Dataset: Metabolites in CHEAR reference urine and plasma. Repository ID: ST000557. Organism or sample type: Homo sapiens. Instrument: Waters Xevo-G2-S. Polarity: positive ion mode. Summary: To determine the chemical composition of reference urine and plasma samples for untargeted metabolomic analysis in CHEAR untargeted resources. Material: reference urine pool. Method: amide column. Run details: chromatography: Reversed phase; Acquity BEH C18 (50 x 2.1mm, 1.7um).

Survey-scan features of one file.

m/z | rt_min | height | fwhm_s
268.190 | 1.84 | 1.1e3 | 6
260.163 | 1.84 | 7.8e2 | 4
349.190 | 1.84 | 7.3e2 | 9
97.076 | 1.84 | 7.3e2 | 8
279.136 | 1.84 | 6.9e2 | 4
416.242 | 1.86 | 9.3e2 | 5
331.231 | 1.86 | 9.0e2 | 16
143.119 | 1.86 | 8.7e2 | 7
241.151 | 1.86 | 6.5e2 | 5
96.045 | 1.87 | 1.6e3 | 9
173.126 | 1.87 | 1.3e3 | 6
532.295 | 1.87 | 1.1e3 | 8
177.105 | 1.87 | 7.7e2 | 5
472.276 | 1.87 | 6.8e2 | 13
428.242 | 1.89 | 1.2e3 | 4
257.140 | 1.89 | 1.1e3 | 7
531.263 | 1.89 | 6.3e2 | 5
303.067 | 1.91 | 8.8e2 | 7
417.225 | 1.91 | 8.4e2 | 5
445.254 | 1.91 | 8.1e2 | 7
131.057 | 1.91 | 6.8e2 | 10
302.210 | 1.91 | 6.7e2 | 6
312.163 | 1.91 | 6.6e2 | 8
302.193 | 1.91 | 6.3e2 | 7
287.118 | 1.91 | 5.4e2 | 10
576.320 | 1.91 | 5.2e2 | 8
532.323 | 1.91 | 4.6e2 | 7
177.075 | 1.91 | 4.2e2 | 8
91.059 | 1.91 | 4.1e2 | 11
284.133 | 1.91 | 3.8e2 | 4
530.261 | 1.91 | 3.8e2 | 9
300.212 | 1.93 | 1.4e3 | 8
465.192 | 1.93 | 1.4e3 | 5
84.045 | 1.93 | 1.4e3 | 8
503.239 | 1.93 | 1.3e3 | 6
312.169 | 1.93 | 8.4e2 | 9
532.272 | 1.93 | 7.9e2 | 6
481.164 | 1.93 | 7.5e2 | 6
551.208 | 1.93 | 7.0e2 | 8
190.082 | 1.93 | 6.2e2 | 9
